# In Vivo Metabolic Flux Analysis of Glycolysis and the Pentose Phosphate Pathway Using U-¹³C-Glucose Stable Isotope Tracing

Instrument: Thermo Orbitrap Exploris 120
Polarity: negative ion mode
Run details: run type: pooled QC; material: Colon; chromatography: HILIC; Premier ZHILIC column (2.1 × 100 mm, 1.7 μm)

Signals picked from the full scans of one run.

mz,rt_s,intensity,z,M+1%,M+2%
217.119,286,2.9e5,-,-,-
366.109,286,2.8e5,-,-,-
142.051,286,2.7e5,-,-,-
405.267,286,2.6e5,-,-,-
130.087,286,2.5e5,-,-,-
236.105,286,2.1e5,-,-,-
438.007,286,2.1e5,-,-,-
169.012,286,1.8e5,-,-,-
141.020,286,1.8e6,-,-,-
178.072,286,1.5e6,-,-,-
73.029,286,1.3e6,-,-,-
118.051,286,1.2e6,-,-,-
359.119,286,1.2e6,-,-,-
97.029,286,1.2e6,-,-,-
237.092,286,1.1e6,-,-,-
253.056,286,8.1e5,-,-,-
284.099,286,6.9e5,-,-,-
127.051,286,5.1e5,-,-,-
96.020,286,4.3e5,-,-,-
160.062,286,3.8e5,-,-,-
119.024,286,3.7e5,-,-,-
166.054,286,3.7e5,-,-,-
81.035,286,3.2e5,-,-,-
168.078,286,3.0e5,-,-,-
121.016,286,3.0e5,-,-,-
72.009,286,2.9e5,-,-,-
365.032,286,2.6e5,-,-,-
221.012,286,2.5e5,-,-,-
109.015,286,2.0e5,-,-,-
298.024,286,1.5e6,1,12,-
367.105,286,1.2e6,-,-,-
449.189,286,8.1e5,-,-,-
293.177,286,6.9e5,-,-,-
523.225,286,6.4e5,-,-,-
143.035,286,6.0e5,-,-,-
103.004,286,5.6e5,-,-,-
294.997,286,4.8e5,-,-,-
321.049,286,4.0e5,-,-,-
154.062,286,3.8e5,-,-,-
128.035,286,3.6e5,-,-,-
244.130,286,2.9e5,-,-,-
144.032,286,2.8e5,-,-,-
209.067,286,2.7e5,-,-,-
92.013,286,2.6e5,-,-,-
325.185,286,2.4e5,-,-,-
95.014,286,2.2e5,-,-,-
174.041,286,2.1e5,-,-,-
317.977,286,2.1e5,-,-,-
209.030,286,1.9e5,-,-,-
152.996,287,8.9e5,-,-,-
250.123,287,8.1e5,-,-,-
217.003,287,7.3e5,-,-,-
72.993,287,6.5e5,-,-,-
225.062,287,5.1e5,-,-,-
160.038,287,4.5e5,-,-,-
140.012,287,4.4e5,-,-,-
337.078,287,4.1e5,-,-,-
145.014,287,4.0e5,-,-,-
283.029,287,3.9e5,-,-,-
193.035,287,3.2e5,-,-,-
105.019,287,3.1e5,-,-,-
236.977,287,2.9e5,-,-,-
114.934,287,2.2e5,-,-,-
223.020,287,2.1e5,-,-,-
213.049,287,1.8e5,-,-,-
93.021,287,1.5e6,-,-,-
241.012,287,7.8e5,-,-,-
145.027,287,6.7e5,-,-,-
278.981,287,5.7e5,-,-,-
441.203,287,4.6e5,-,-,-
80.002,287,4.2e5,-,-,-
104.013,287,3.0e5,-,-,-
146.035,287,2.9e5,-,-,-
126.905,287,2.2e5,-,-,-
118.016,287,3.1e5,-,-,-
321.083,288,2.4e5,-,-,-
279.233,288,2.4e5,-,-,-
83.014,290,3.6e5,-,-,-
116.972,291,2.0e5,-,-,-
320.092,292,3.5e5,1,10,-
101.024,293,7.6e5,-,-,-
71.014,293,6.6e5,-,-,-
321.130,293,2.1e5,1,17,-
215.033,293,1.3e6,1,10,37
83.014,293,5.9e5,-,-,-
295.995,293,4.5e5,-,-,-
264.109,293,3.1e5,1,13,-
278.981,294,4.5e5,1,16,-
120.032,294,3.9e5,1,6,-
542.069,294,1.8e5,-,-,-
259.013,295,1.8e5,-,-,-
71.014,296,3.2e5,-,-,-
87.009,296,1.1e6,-,-,-
112.052,296,9.3e5,-,-,-
256.091,296,3.0e5,1,11,-
291.027,296,2.7e5,-,-,-
89.024,297,1.5e6,-,-,-
337.078,297,1.1e6,1,19,5
174.088,297,1.1e6,1,8,-
286.060,297,1.6e6,1,12,5
